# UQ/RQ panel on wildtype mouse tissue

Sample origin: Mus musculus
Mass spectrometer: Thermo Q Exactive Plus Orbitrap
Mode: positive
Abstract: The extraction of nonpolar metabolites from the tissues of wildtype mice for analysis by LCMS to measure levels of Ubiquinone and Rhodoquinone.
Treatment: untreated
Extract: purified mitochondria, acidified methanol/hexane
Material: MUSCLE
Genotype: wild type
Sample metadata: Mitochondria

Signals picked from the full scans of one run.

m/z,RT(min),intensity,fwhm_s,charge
941.717,8.22,1.3e4,3,-
760.580,8.22,2.1e4,56,-
907.850,8.22,1.8e4,1,-
774.588,8.22,1.6e4,9,-
934.886,8.23,2.1e4,7,-
937.710,8.23,2.0e4,1,-
913.710,8.23,1.8e4,4,-
605.419,8.23,1.7e4,23,-
815.644,8.23,1.6e4,3,-
791.554,8.23,1.6e4,12,-
858.665,8.23,1.5e4,2,-
601.464,8.23,1.5e4,1,1
705.506,8.23,1.4e4,3,-
910.690,8.23,1.3e4,1,-
953.785,8.23,1.3e4,1,-
813.624,8.23,1.2e4,1,-
832.629,8.23,1.2e4,3,-
738.542,8.23,1.3e4,4,-
746.554,8.23,1.3e4,2,-
949.283,8.24,2.1e4,11,1
912.256,8.24,1.8e4,11,-
726.461,8.24,1.6e4,1,-
656.531,8.24,1.6e4,1,-
933.690,8.24,1.4e4,7,-
724.512,8.24,1.3e4,1,-
689.530,8.24,1.7e4,2,-
936.826,8.25,2.1e4,4,-
719.550,8.25,1.3e4,4,-
909.795,8.25,2.3e4,2,-
935.843,8.25,2.1e4,5,-
788.612,8.25,1.9e4,8,-
880.610,8.25,1.3e4,3,-
732.559,8.25,2.3e4,8,-
730.552,8.25,1.7e4,2,-
935.825,8.26,2.4e4,3,-
673.535,8.26,1.5e4,2,-
958.884,8.26,1.2e4,9,-
731.481,8.26,1.5e4,1,-
911.694,8.26,2.3e4,3,-
659.511,8.26,1.4e4,8,-
693.472,8.26,1.4e4,5,-
909.822,8.27,3.0e4,1,-
952.787,8.27,2.6e4,4,1
907.649,8.27,2.1e4,6,-
835.579,8.27,1.4e4,2,-
643.515,8.27,1.4e4,2,-
943.713,8.27,1.3e4,5,-
865.660,8.27,1.2e4,1,-
643.524,8.27,1.5e4,2,-
958.271,8.27,1.5e4,14,-
841.667,8.27,1.3e4,2,-
911.710,8.27,2.4e4,2,-
619.439,8.27,1.4e4,5,-
790.588,8.27,1.3e4,10,-
931.864,8.27,2.4e4,10,-
682.490,8.27,2.0e4,4,-
936.825,8.27,1.9e4,5,-
774.444,8.28,1.3e4,2,-
905.858,8.28,2.8e4,1,-
746.568,8.28,1.4e4,3,-
674.506,8.28,1.2e4,3,-
702.410,8.28,1.6e4,1,-
930.858,8.29,3.5e4,10,-
666.464,8.29,1.7e4,22,-
811.570,8.29,1.3e4,4,-
905.838,8.29,3.4e4,1,-
767.531,8.29,1.8e4,26,-
879.609,8.29,2.3e4,1,-
911.691,8.29,2.3e4,2,-
899.743,8.29,1.9e4,4,-
793.601,8.29,1.9e4,5,1
710.503,8.29,1.9e4,1,-
913.719,8.29,1.8e4,9,-
957.273,8.29,1.7e4,13,-
863.617,8.29,1.6e4,14,-
937.704,8.29,1.6e4,2,-
705.510,8.29,1.5e4,15,-
815.649,8.29,1.3e4,2,-
951.788,8.30,3.3e4,11,1
907.657,8.30,2.1e4,2,-
935.840,8.30,2.1e4,4,-
605.532,8.30,2.0e4,9,-
885.697,8.30,1.9e4,3,1
835.570,8.30,1.9e4,9,1
917.697,8.30,1.6e4,1,-
832.635,8.30,1.3e4,17,-
638.601,8.30,3.0e4,1,1
762.560,8.30,1.7e4,10,-
734.815,8.30,1.6e4,8,-
968.743,8.30,1.3e4,2,1
674.514,8.30,1.3e4,3,-
891.686,8.30,1.5e4,2,-
757.456,8.30,1.3e4,1,-
883.666,8.31,2.0e4,3,-
730.424,8.31,2.2e4,5,-
633.459,8.31,1.4e4,4,-
927.178,8.32,1.7e4,1,-
659.514,8.32,1.5e4,4,-
693.472,8.32,1.3e4,4,-
652.634,8.32,1.3e4,2,-
643.523,8.32,1.3e4,2,-
735.528,8.32,1.3e4,1,-
879.615,8.32,2.2e4,2,-
702.534,8.32,2.0e4,3,-
937.724,8.32,1.5e4,2,-
884.684,8.32,1.3e4,2,-
939.730,8.32,1.3e4,6,-
969.731,8.32,1.3e4,1,-
907.875,8.32,2.2e4,18,-
883.655,8.32,2.0e4,1,-
617.470,8.32,2.0e4,14,-
911.786,8.32,1.6e4,2,-
885.691,8.33,1.9e4,3,-
836.588,8.33,1.4e4,2,-
945.724,8.33,1.3e4,15,-
661.504,8.33,2.2e4,12,1
689.534,8.33,1.8e4,4,-
969.745,8.33,1.5e4,1,1
953.783,8.33,1.2e4,1,-
906.863,8.33,4.0e4,27,-
932.870,8.33,2.9e4,19,1
994.763,8.33,1.5e4,11,-
891.677,8.33,1.3e4,1,-
841.679,8.33,1.4e4,2,-
682.485,8.34,2.1e4,9,-
710.511,8.34,2.1e4,26,-
730.564,8.34,2.0e4,12,-
790.582,8.34,1.4e4,2,-
928.756,8.34,1.3e4,5,-
943.723,8.34,1.2e4,2,-
675.502,8.34,1.2e4,1,-
732.557,8.34,2.2e4,10,-
691.509,8.34,1.3e4,4,-
673.529,8.34,1.6e4,1,-
635.463,8.35,3.1e4,90,-
879.597,8.35,2.0e4,1,-
751.526,8.35,1.9e4,13,-
677.474,8.35,1.8e4,1,-
629.504,8.35,1.8e4,11,-
774.460,8.35,1.7e4,4,-
968.752,8.35,1.5e4,6,-
880.616,8.35,1.4e4,2,-
858.659,8.35,1.3e4,1,-
908.674,8.35,1.2e4,5,-
835.579,8.35,1.6e4,3,-
937.707,8.35,1.4e4,1,-
819.594,8.35,1.4e4,18,-
775.585,8.35,1.3e4,1,-
662.733,8.35,1.2e4,5,-
639.617,8.35,1.6e4,10,-
884.676,8.35,1.6e4,2,-
900.783,8.35,1.6e4,2,-
969.739,8.36,1.6e4,4,-
837.592,8.36,1.4e4,3,-
885.684,8.36,2.3e4,1,-
879.608,8.36,2.2e4,1,-
841.671,8.36,1.4e4,3,-
872.725,8.36,1.4e4,2,-
699.408,8.36,1.2e4,3,-
931.680,8.36,1.2e4,1,-
687.547,8.36,1.2e4,5,-
898.745,8.36,2.5e4,5,-
941.720,8.36,1.5e4,1,-
915.709,8.36,1.4e4,4,-
642.510,8.36,2.8e4,1,-
748.553,8.36,1.8e4,11,1
705.520,8.36,1.3e4,2,-
857.672,8.36,1.3e4,1,-
624.602,8.36,1.2e4,7,1
789.622,8.36,1.2e4,1,-
922.735,8.37,2.7e4,5,-
702.537,8.37,2.2e4,9,-
912.708,8.37,1.9e4,5,-
858.666,8.37,1.6e4,9,-
764.559,8.37,1.4e4,9,-
763.553,8.37,1.2e4,5,-
710.504,8.37,1.8e4,2,-
846.629,8.37,1.2e4,2,-
761.576,8.37,1.2e4,13,-
661.509,8.37,2.0e4,1,-
883.799,8.37,1.2e4,1,-
796.527,8.38,2.2e4,41,-
879.625,8.38,2.1e4,1,-
689.529,8.38,1.6e4,3,-
879.815,8.38,1.6e4,2,-
791.551,8.38,1.6e4,3,-
790.586,8.38,1.4e4,5,-
721.494,8.38,1.3e4,1,-
871.719,8.38,2.3e4,11,-
924.761,8.38,2.2e4,19,-
967.748,8.38,2.1e4,6,-
900.759,8.38,1.5e4,3,-
884.662,8.38,1.4e4,1,-
935.865,8.38,1.4e4,2,-
815.641,8.38,1.3e4,2,-
719.545,8.38,1.3e4,6,2
733.545,8.38,1.3e4,7,-
700.563,8.38,1.4e4,2,-
633.457,8.38,1.3e4,1,-
673.540,8.38,1.3e4,2,-
